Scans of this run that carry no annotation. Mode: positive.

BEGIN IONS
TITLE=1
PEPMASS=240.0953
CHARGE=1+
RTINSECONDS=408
180.9633 4
208.0143 4
208.9880 33
221.0204 11
221.9818 100
END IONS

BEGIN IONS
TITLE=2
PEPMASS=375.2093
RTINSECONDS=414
154.1226 3
170.0960 9
171.1487 8
206.0727 21
237.1957 6
293.1409 100
342.1613 7
359.1876 57
END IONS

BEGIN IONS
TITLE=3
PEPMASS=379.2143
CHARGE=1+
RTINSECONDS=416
171.0399 6
172.1642 4
173.1087 5
174.1661 3
208.0598 4
209.0905 7
211.0833 2
295.0926 33
296.0996 82
347.2805 5
361.2865 20
362.1711 100
END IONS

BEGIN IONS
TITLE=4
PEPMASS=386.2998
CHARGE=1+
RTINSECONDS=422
97.0644 9
159.1177 8
164.8415 6
166.0792 8
173.8376 6
206.0733 9
241.1971 12
259.2042 13
276.2323 24
277.2170 21
299.2405 6
327.0220 6
328.8349 17
350.2281 16
368.3457 11
369.1714 100
END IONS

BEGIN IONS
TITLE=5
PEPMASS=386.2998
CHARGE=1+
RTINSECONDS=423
183.1753 6
207.2589 6
249.0977 10
275.1691 19
276.2474 100
284.9292 6
294.2953 38
306.3210 6
320.1712 7
323.1788 55
329.1846 9
339.2209 9
341.2544 49
344.0862 5
350.1561 9
354.4275 11
368.2668 67
369.2219 77
END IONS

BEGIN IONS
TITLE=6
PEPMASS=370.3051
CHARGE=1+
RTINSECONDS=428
197.2465 7
242.1039 15
259.0590 6
271.2188 9
283.1346 5
289.3380 6
294.2635 14
307.2568 26
312.2504 31
316.2623 5
324.1743 7
325.2566 72
328.1009 17
334.2513 97
335.2946 7
338.3336 16
352.1432 100
353.1683 38
END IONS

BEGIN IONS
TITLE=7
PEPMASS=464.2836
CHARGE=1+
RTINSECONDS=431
113.1450 14
123.0369 7
171.0737 16
271.2855 7
306.1545 9
334.2938 40
366.2451 8
401.2599 17
404.1098 11
418.0361 9
419.2403 67
428.2369 24
429.2885 14
431.9746 16
446.3581 100
447.2571 77
448.3317 8
455.9355 7
END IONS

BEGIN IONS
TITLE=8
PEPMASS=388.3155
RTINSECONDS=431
107.0008 16
142.1218 31
163.0744 33
184.1690 100
229.1458 14
247.0989 81
278.2456 19
279.2306 30
323.2692 35
328.8366 16
334.2040 63
343.1310 20
370.2685 47
END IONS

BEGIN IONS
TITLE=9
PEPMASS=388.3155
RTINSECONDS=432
146.0446 6
163.0827 7
184.2233 17
201.0995 7
210.2612 10
247.0740 39
250.0662 6
278.2097 52
296.2521 63
325.2333 19
334.1611 10
343.2019 100
350.1949 7
352.2077 71
356.3001 31
370.3001 67
371.1386 29
388.3210 39
END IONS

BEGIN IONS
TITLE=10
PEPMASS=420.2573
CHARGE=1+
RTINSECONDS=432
107.0847 2
109.1009 3
143.0699 10
154.0411 15
183.1009 4
203.9713 3
215.1265 16
220.0880 49
221.0654 4
222.0873 13
249.0961 4
250.1800 4
263.1099 3
267.2060 100
283.3220 2
292.2301 3
389.2043 5
402.1619 3
END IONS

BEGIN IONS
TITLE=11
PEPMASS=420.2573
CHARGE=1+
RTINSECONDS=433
215.0579 100
263.1243 2
267.1714 8
274.9698 3
276.2003 4
293.2253 3
294.2778 3
310.2590 4
312.3599 3
339.2469 3
357.2449 9
375.1696 88
388.1191 3
389.2584 3
401.4399 2
402.2669 15
403.2988 11
411.9574 3
END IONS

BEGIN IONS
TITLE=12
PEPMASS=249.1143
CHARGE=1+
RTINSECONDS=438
96.0928 6
123.0410 8
132.1010 8
163.0964 8
165.0923 13
166.0494 8
171.0450 5
175.1288 7
193.1683 6
203.1541 13
206.0224 20
208.1225 32
209.0896 9
220.1044 100
221.1796 16
222.0978 6
231.1944 45
232.0040 13
END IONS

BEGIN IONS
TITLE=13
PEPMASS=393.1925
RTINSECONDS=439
154.1084 2
171.0709 5
177.0562 3
222.0068 4
240.0221 44
292.3373 4
309.2708 4
335.2776 3
337.0313 5
340.2220 2
345.1638 2
357.1367 11
358.2395 4
375.1243 100
376.1463 19
393.1938 19
END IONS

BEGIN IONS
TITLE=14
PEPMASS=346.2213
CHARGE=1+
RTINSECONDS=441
113.0209 85
137.1344 15
157.0862 13
160.1163 9
170.0293 21
199.0208 13
200.1619 91
207.1694 10
208.1244 13
260.0470 14
261.1428 9
277.0591 12
289.0885 12
300.2224 17
301.0871 100
310.3003 25
328.2850 67
329.2479 34
END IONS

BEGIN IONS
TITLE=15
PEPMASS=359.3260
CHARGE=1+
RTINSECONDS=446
185.0720 20
193.0717 10
202.1122 3
210.0528 95
211.1116 38
277.2532 8
278.2620 10
293.2850 9
294.1902 34
295.2353 7
296.2136 37
311.2128 4
312.1972 18
314.2289 32
323.2597 3
324.2756 14
341.1935 34
342.1828 100
END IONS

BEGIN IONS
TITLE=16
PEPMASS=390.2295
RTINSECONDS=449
139.9892 3
168.0230 5
170.1034 3
185.1314 6
187.1887 6
206.0554 7
247.1331 3
251.2462 3
263.0510 3
307.1132 57
327.2651 2
345.1021 7
345.8728 2
358.1934 3
372.2287 14
373.1405 100
END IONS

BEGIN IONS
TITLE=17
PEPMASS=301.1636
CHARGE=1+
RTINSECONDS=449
106.8558 20
126.1313 17
127.1491 21
137.0046 16
171.1039 38
184.8881 44
191.0471 18
206.0721 73
240.2310 74
241.1160 26
242.2637 19
269.1161 98
270.1212 20
273.1123 100
284.0826 30
286.1175 55
290.0506 19
END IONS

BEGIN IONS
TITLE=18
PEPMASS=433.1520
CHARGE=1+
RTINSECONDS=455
208.9370 6
210.9675 7
215.1396 10
222.9971 10
244.9488 17
247.0919 3
261.0842 7
279.0753 31
318.9635 8
320.9206 95
322.8855 46
335.1496 8
377.0607 100
388.3348 3
397.2955 3
415.2195 21
416.3622 6
433.1523 76
END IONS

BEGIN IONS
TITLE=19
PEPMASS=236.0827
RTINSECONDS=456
81.1163 12
124.9193 15
152.1616 37
158.8899 34
175.0680 16
179.1183 55
189.1112 19
192.1963 21
208.0183 12
218.0264 100
219.1314 49
221.0886 17
END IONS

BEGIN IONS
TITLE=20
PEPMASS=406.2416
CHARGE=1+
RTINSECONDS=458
199.1685 3
201.2092 4
265.1678 3
276.1495 25
321.0560 3
322.2162 4
323.2481 15
343.2565 100
352.1982 2
360.2395 9
361.2342 95
361.8904 5
370.1967 5
374.2797 4
387.2680 4
388.2672 49
389.2637 26
END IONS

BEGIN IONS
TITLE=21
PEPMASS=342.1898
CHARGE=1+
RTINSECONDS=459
85.0322 23
95.9809 23
111.0178 9
154.9063 18
171.1622 29
187.0588 34
206.1719 10
212.0190 7
244.0992 18
254.9248 27
256.9045 22
259.1078 51
262.8730 10
278.2907 23
324.0372 100
325.1494 69
325.8779 18
326.9632 40
END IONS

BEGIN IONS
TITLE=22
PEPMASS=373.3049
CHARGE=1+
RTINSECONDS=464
155.1120 6
163.0778 5
172.1085 6
193.0724 27
198.1105 6
202.0760 11
210.1415 64
216.2429 6
224.1311 5
247.1946 5
257.1558 5
275.2337 7
292.2639 9
310.1958 90
328.1700 100
335.1201 6
355.2440 24
357.1222 7
END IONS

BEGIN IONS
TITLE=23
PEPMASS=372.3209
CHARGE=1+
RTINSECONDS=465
98.9840 80
101.0599 26
101.0694 19
111.0426 20
112.1529 19
123.9647 20
128.9536 23
129.0536 28
162.0137 19
169.2206 18
174.9920 22
182.1377 19
235.1429 18
272.2262 19
334.2347 100
356.1768 27
END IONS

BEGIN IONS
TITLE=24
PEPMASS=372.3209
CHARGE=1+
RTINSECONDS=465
129.0594 4
147.0782 4
242.1444 5
259.1851 9
260.1541 20
296.2511 3
309.2148 24
312.0919 6
314.1860 7
326.3891 7
327.0471 100
334.2139 22
336.2132 4
340.2085 5
344.3251 4
354.2245 19
355.2240 13
356.0927 16
END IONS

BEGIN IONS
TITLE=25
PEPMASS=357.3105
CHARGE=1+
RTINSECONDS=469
133.0303 5
163.1305 5
168.0995 4
172.1109 47
196.0393 8
204.0394 4
212.0445 14
214.0833 11
227.0898 5
239.1610 33
245.1719 11
276.2477 16
292.1387 4
294.1689 72
312.1413 100
321.2000 4
339.2208 50
340.2352 6
END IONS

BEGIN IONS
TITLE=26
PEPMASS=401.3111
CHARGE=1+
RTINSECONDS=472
193.2041 6
199.1288 5
201.1476 16
255.2102 12
278.1402 7
291.2404 7
328.3694 6
337.9574 7
341.0388 9
343.0975 9
355.2329 10
356.1447 25
365.3892 25
369.2141 17
374.2625 5
383.3054 100
384.0844 17
392.9375 5
END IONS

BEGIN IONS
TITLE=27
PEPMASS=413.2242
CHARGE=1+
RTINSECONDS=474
129.0678 9
206.1255 4
221.0499 20
242.9908 6
255.2317 13
269.2857 19
273.2535 4
279.2235 4
284.3143 7
313.2308 4
314.1542 10
341.1835 8
368.2452 13
370.9185 12
372.1270 8
394.3183 10
395.2193 100
396.2282 20
END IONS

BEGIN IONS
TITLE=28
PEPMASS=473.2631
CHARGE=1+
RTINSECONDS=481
233.1718 6
302.0232 5
362.2375 12
375.3702 7
410.2924 9
413.2701 10
415.0252 11
427.2273 9
428.1446 21
428.9617 15
430.2913 12
435.2103 5
437.2336 11
438.3167 9
441.3990 7
454.3813 7
455.3195 100
456.3423 33
END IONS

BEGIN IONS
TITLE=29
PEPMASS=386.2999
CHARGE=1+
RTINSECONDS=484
137.0431 6
203.2563 6
212.2530 8
249.0420 6
259.2123 6
276.3080 36
287.2035 9
292.2991 7
297.3672 10
298.2299 8
305.3381 7
323.2028 100
328.1909 15
341.1929 61
350.3338 10
368.2753 59
369.2303 25
377.1301 10
END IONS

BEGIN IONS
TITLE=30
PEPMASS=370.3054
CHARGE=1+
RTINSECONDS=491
105.0053 4
107.0194 4
208.1311 7
220.1313 11
328.0806 11
334.2348 100
END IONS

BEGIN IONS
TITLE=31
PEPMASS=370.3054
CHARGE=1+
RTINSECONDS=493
194.1166 9
206.1457 6
268.1966 6
294.1912 24
307.2365 9
311.0371 8
312.2128 23
317.1483 14
324.3568 9
325.2246 49
326.0417 6
328.0535 19
329.1415 11
334.1660 100
335.0670 12
338.1874 9
352.2852 43
353.3066 22
END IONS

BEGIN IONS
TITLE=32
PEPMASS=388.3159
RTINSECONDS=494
163.0588 6
221.1107 4
224.1851 2
247.1688 4
278.3262 49
283.1015 2
294.3076 5
296.2451 36
325.2538 11
331.1854 3
332.1445 6
334.1729 2
343.1634 100
343.8926 3
352.2713 12
358.1692 3
370.2489 23
371.3178 9
END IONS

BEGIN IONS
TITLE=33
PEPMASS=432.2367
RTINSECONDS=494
98.9841 67
208.9527 13
210.9498 13
216.1226 9
217.1253 6
218.1277 4
220.0885 9
244.9970 5
247.0994 11
248.0815 4
261.1145 11
320.9192 3
321.0289 4
331.1293 5
377.0900 7
387.1922 5
414.2316 3
432.2402 100
END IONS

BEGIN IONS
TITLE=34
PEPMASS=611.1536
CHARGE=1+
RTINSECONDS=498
355.0864 20
355.9925 29
426.3867 2
553.1771 3
555.0685 100
578.0986 3
593.2485 5
594.1751 2
END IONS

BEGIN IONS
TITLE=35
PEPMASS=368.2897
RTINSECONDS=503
117.8564 20
117.8607 20
128.9534 100
138.0461 20
144.9275 26
164.9307 31
194.1142 42
263.7278 24
292.2276 96
308.7986 25
327.0767 48
334.7659 26
368.2929 74
END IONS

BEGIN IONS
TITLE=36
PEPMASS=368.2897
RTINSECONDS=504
194.1922 13
226.2093 14
238.0466 11
292.2177 46
295.2715 13
305.2353 16
308.1859 16
309.1982 14
310.1124 100
312.2517 20
321.6920 12
323.2613 47
323.9167 18
327.0088 15
332.3303 21
340.2120 19
350.1857 83
351.2840 58
END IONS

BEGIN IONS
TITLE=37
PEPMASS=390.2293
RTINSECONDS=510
154.0344 1
184.1149 2
220.0479 10
220.9160 1
237.1287 13
238.0664 1
261.3008 1
278.2044 1
293.0958 6
304.9763 1
327.2677 1
334.1609 1
345.2791 2
352.4085 1
359.2403 4
371.9626 5
373.2540 5
390.2344 100
END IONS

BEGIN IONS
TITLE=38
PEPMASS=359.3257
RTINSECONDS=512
240.2334 10
276.2198 4
291.2244 2
296.3242 39
314.1772 100
315.0717 3
341.2609 22
342.2827 8
END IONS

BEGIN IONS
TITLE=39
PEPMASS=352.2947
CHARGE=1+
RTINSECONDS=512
128.9531 16
130.0860 6
165.1106 4
180.1007 4
194.1142 25
204.0557 5
205.0591 13
222.1091 43
224.1261 6
263.0892 4
263.1242 5
270.2423 10
282.1593 14
293.2079 7
316.1653 28
317.1497 10
334.1752 100
334.2338 4
END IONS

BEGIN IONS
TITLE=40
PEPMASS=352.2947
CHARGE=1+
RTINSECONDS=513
166.1175 4
194.1460 5
219.1428 3
222.1448 8
224.2416 9
226.0711 3
236.2023 2
238.1616 12
244.2558 2
270.1349 5
278.0814 5
292.2821 3
307.1257 4
308.1581 2
334.1407 100
335.1440 11
END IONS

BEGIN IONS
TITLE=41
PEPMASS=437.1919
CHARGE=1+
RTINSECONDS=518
210.1021 7
216.2703 11
235.2244 12
249.0194 8
322.9132 85
324.9105 100
326.9774 23
352.1882 12
377.3308 9
379.2599 11
391.3672 20
392.2584 63
393.3440 7
402.3154 19
405.2769 15
410.2363 7
419.1992 100
420.4851 46
END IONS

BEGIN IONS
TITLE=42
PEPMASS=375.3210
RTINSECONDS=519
172.1536 16
187.0827 4
206.1162 11
217.1865 5
233.2127 17
247.2079 10
256.2479 5
263.0482 6
271.1922 6
277.0697 14
289.9661 8
292.1304 7
315.1418 9
340.3015 5
347.3908 6
355.1872 8
357.2467 100
358.2479 24
END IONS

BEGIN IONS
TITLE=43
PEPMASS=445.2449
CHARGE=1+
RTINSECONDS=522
163.0622 10
221.1706 8
233.1130 7
274.1392 8
295.2049 9
334.2094 8
360.2058 38
360.9757 8
368.4294 8
382.0498 9
387.4651 9
400.3169 7
401.2527 11
410.3066 8
413.2865 55
427.2272 100
428.2232 43
429.1886 13
END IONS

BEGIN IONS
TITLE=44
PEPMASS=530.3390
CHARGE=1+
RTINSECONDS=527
221.0177 100
222.0320 9
292.1814 3
323.2952 5
324.3880 2
341.3082 3
359.2691 3
375.6646 2
449.3050 3
467.3315 8
470.2320 4
472.3672 5
485.2062 15
485.9777 3
494.3268 2
512.2036 18
513.3367 18
518.7507 3
END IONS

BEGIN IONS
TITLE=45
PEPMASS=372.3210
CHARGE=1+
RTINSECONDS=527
106.0871 14
111.0435 53
112.0471 22
124.9863 14
128.9535 30
129.0540 43
130.0585 21
130.1287 13
135.9383 11
152.0485 13
196.0398 17
205.9879 13
206.0729 16
334.2344 100
336.2495 47
END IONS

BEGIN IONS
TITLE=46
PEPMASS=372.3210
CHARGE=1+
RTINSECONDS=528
129.0204 15
146.9752 11
148.0633 8
241.1817 11
242.1821 11
258.2665 7
259.1042 39
260.1575 39
287.0058 14
292.1957 8
309.2407 20
327.0540 100
334.2228 21
336.2672 32
337.2195 12
354.1321 43
355.1547 35
356.0193 59
END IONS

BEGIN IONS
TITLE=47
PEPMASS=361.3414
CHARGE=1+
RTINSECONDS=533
191.0477 4
223.0576 3
248.0895 3
263.1119 4
276.1919 3
298.3041 6
316.2434 100
328.3025 3
329.1699 19
343.1594 21
344.0474 5
END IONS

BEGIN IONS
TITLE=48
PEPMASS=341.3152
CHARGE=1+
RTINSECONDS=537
152.0992 17
185.1229 7
206.0093 20
235.0121 10
255.1297 21
257.2044 14
258.1081 86
263.1945 10
267.2616 16
278.2769 13
280.3146 9
296.8952 22
299.3722 11
313.2783 10
323.2473 100
324.1371 64
325.0099 7
326.2042 22
END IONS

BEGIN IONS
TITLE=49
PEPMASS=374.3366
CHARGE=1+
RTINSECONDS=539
139.1722 25
152.0160 31
183.9778 19
187.0954 21
216.1543 31
224.1577 31
233.0333 24
234.0204 20
271.9807 17
291.0797 34
293.2316 50
298.1864 16
311.2508 42
329.1945 32
330.1374 26
339.0559 33
356.0304 100
365.2122 25
END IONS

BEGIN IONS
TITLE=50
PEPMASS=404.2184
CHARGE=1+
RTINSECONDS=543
95.0875 12
98.0238 13
128.9529 22
206.0728 33
221.1101 26
249.7188 14
321.1722 100
349.1734 14
365.7845 14
386.1453 45
387.2167 39
END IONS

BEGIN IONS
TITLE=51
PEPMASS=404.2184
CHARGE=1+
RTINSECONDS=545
197.2369 7
199.1508 8
206.1364 8
233.1991 9
266.2399 13
318.9473 26
321.3250 17
328.1354 11
341.2149 35
345.8325 18
359.1950 9
360.1084 10
367.3448 11
368.2774 11
370.2078 20
372.1915 15
386.2908 83
387.3388 100
END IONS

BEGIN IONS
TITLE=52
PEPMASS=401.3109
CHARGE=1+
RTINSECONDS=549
99.9632 16
109.0999 25
128.9532 36
133.9198 16
170.1519 18
179.0613 29
197.2480 17
199.1461 19
214.1797 43
227.2171 25
233.0816 20
296.0887 16
314.2464 17
316.2255 22
340.3011 19
365.3181 40
383.3306 100
389.8073 16
END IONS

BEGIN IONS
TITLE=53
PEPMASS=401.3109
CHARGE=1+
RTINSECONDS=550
195.0366 5
214.1826 4
232.9593 9
236.0559 24
238.2023 5
245.1046 4
255.0638 10
258.0895 4
261.0456 5
268.0057 14
305.2988 5
341.2294 10
343.3651 11
355.3461 14
356.1253 8
365.3112 34
383.3289 100
384.2820 22
END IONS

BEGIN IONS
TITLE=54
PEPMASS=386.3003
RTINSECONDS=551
228.0280 3
256.1326 3
276.2520 13
292.2721 10
294.3155 5
295.2347 7
306.2234 4
322.3397 4
323.1599 40
326.9317 4
328.1902 4
331.1063 100
332.2004 4
341.1898 50
344.1109 3
354.1272 4
368.1807 14
369.2763 3
END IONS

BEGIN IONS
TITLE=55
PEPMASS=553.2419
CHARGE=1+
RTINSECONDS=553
434.7735 5
449.4183 9
455.3364 4
463.3744 7
476.6766 5
477.3345 19
480.2981 5
489.5710 4
490.4770 10
493.0987 4
495.2058 100
508.3069 6
509.2422 4
512.0522 4
521.4774 7
534.4766 9
535.5184 31
536.3811 10
END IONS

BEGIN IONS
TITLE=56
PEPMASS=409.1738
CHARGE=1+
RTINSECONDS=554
206.1359 8
209.1921 9
219.0360 7
233.2229 8
242.1870 8
300.9804 7
326.1144 7
331.2916 8
349.3085 27
358.9579 8
363.9535 8
374.2497 24
377.7142 12
379.2209 7
381.2858 7
390.2506 9
391.2576 100
392.3862 37
END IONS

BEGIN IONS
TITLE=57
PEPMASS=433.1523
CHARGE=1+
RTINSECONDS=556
159.0451 3
187.0947 2
189.1350 2
215.0367 13
222.9707 9
244.9074 13
271.1815 3
279.0267 31
320.9463 44
322.9272 5
335.1004 16
377.0720 100
379.2899 3
387.1397 16
388.1535 75
397.2808 4
415.1969 6
END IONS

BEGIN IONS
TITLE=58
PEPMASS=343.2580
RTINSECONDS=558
129.1637 12
172.1522 17
181.0994 41
194.1807 17
211.9472 9
243.1594 15
260.1784 29
277.1960 10
278.2649 23
283.3102 9
290.1650 11
294.2647 73
297.0516 9
299.1291 13
307.3262 9
325.2325 100
326.0685 9
327.1651 18
END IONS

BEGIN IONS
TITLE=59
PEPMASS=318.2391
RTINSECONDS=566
159.1320 2
177.0378 2
190.9286 4
203.2176 1
204.0873 1
208.8835 3
247.0506 3
247.9872 2
260.0402 1
261.0305 2
272.2535 3
273.2462 1
300.2052 63
301.1769 21
318.2348 100
END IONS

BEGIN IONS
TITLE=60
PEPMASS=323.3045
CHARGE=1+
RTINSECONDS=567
235.0706 8
243.2721 2
261.2320 5
262.2305 5
277.1786 6
278.2324 92
278.9689 4
291.1798 5
305.1697 100
306.2942 24
END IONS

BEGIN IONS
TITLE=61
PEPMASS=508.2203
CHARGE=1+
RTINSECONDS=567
91.8598 2
97.0079 2
128.9532 3
154.9340 2
165.8647 2
171.8830 2
275.0081 4
297.2259 2
351.0378 26
363.4092 2
378.3377 2
406.1438 2
407.1001 100
414.8353 3
463.1601 10
END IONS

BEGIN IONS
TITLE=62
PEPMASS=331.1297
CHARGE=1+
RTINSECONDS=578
101.0732 5
174.9446 62
180.9665 10
227.0760 13
230.9826 40
275.0077 100
301.0229 2
END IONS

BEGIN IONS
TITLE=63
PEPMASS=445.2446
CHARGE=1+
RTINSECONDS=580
128.9214 13
143.0297 12
275.2565 21
311.1147 19
325.3096 14
342.3596 10
345.3983 11
360.2798 100
374.1978 16
399.4055 23
401.3117 12
403.4262 8
409.3643 15
410.3990 14
413.2729 16
427.2402 88
428.2892 52
429.2025 63
END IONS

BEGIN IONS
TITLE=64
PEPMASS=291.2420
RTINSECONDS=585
151.0290 6
152.1282 6
170.1185 12
193.2108 6
206.1062 46
207.1137 6
208.1083 31
217.1446 8
221.2002 10
227.1894 6
235.1909 7
245.1881 10
247.1536 4
255.0593 7
256.1829 4
273.1820 49
274.2205 100
275.2607 7
END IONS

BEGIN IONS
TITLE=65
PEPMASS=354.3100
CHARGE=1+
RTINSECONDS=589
103.0636 100
175.0522 93
267.0089 3
280.1995 3
309.2925 4
336.3383 15
337.3240 47
END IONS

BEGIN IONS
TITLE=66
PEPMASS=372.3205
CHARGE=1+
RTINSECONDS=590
129.0189 10
241.2323 12
242.1823 6
244.1035 5
256.0788 10
259.1425 23
260.2058 35
286.9736 9
291.2613 5
295.1837 9
309.2553 26
327.1880 100
328.0957 6
336.2615 17
340.2089 7
354.1655 30
355.1771 9
356.0409 35
END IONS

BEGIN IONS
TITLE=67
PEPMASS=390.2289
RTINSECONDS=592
184.0934 15
220.0292 53
237.2141 100
249.1321 80
261.1533 7
279.2808 5
293.0911 48
304.9076 9
327.1213 14
330.2275 7
342.1657 5
344.1477 9
345.2795 43
354.2765 7
358.3813 7
359.2402 39
372.2917 23
373.2304 31
END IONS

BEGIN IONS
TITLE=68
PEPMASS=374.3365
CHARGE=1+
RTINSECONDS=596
148.9539 8
150.0962 10
155.9857 11
157.0749 14
218.1329 12
222.9392 11
255.2856 14
275.1134 10
276.2249 100
292.1257 13
293.1797 65
311.1038 9
317.0563 8
329.1337 36
336.2182 37
342.3348 9
356.1317 52
357.1428 28
END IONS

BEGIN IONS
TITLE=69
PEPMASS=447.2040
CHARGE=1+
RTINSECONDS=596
161.0720 1
165.0308 10
170.1170 1
241.0619 4
297.1244 8
315.2312 2
318.2419 2
332.2578 2
335.0802 1
353.1869 52
391.1425 26
395.2941 1
412.3202 2
413.3037 7
430.3305 5
447.2048 100
END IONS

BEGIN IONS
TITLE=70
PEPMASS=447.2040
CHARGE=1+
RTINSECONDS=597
141.1368 2
289.0970 4
297.0488 4
307.2809 2
318.3103 3
333.2305 2
335.1318 3
349.2531 5
353.1363 66
391.1089 100
392.0457 3
412.3159 8
413.3833 5
429.2007 11
430.3264 71
END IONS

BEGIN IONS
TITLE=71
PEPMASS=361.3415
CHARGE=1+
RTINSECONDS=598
175.0903 2
203.1928 3
211.0864 2
223.1840 2
269.2597 6
298.2673 3
316.2108 100
316.9706 2
325.2765 2
329.1742 3
333.2317 3
343.2184 17
END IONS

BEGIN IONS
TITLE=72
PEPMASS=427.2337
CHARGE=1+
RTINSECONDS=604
111.0817 3
129.0430 14
141.1165 2
269.1335 100
287.2687 25
367.1157 2
409.2791 10
410.3493 3
END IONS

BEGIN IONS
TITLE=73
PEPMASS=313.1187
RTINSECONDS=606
83.0671 33
175.0587 22
186.0802 2
227.0876 6
231.0911 5
257.0040 100
277.2515 2
295.1869 10
296.2758 6
END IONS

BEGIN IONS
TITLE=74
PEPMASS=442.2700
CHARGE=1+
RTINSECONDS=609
129.0103 23
243.2505 11
269.2018 12
278.8691 12
283.2986 13
324.1047 12
328.3524 15
337.1262 18
357.1287 56
357.8268 13
359.0782 18
360.2230 74
379.2808 67
382.2700 43
396.2762 27
397.2227 69
424.3187 100
425.2831 78
END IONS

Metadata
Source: Mus musculus
MS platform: LTQ Orbitrap Velos
Preparation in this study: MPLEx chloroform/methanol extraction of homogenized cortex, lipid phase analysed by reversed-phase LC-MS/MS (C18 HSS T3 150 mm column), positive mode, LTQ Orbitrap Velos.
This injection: extract: MPLEx chloroform/methanol, lipid phase; time: 4 days; method: LC-MS/MS lipidomics, positive mode, C18 150 mm; treatment: West Nile virus E218A mutant; material: brain cortex; strain: C57BL/6J
Study: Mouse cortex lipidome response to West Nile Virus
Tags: omics, lipidomics, WNV
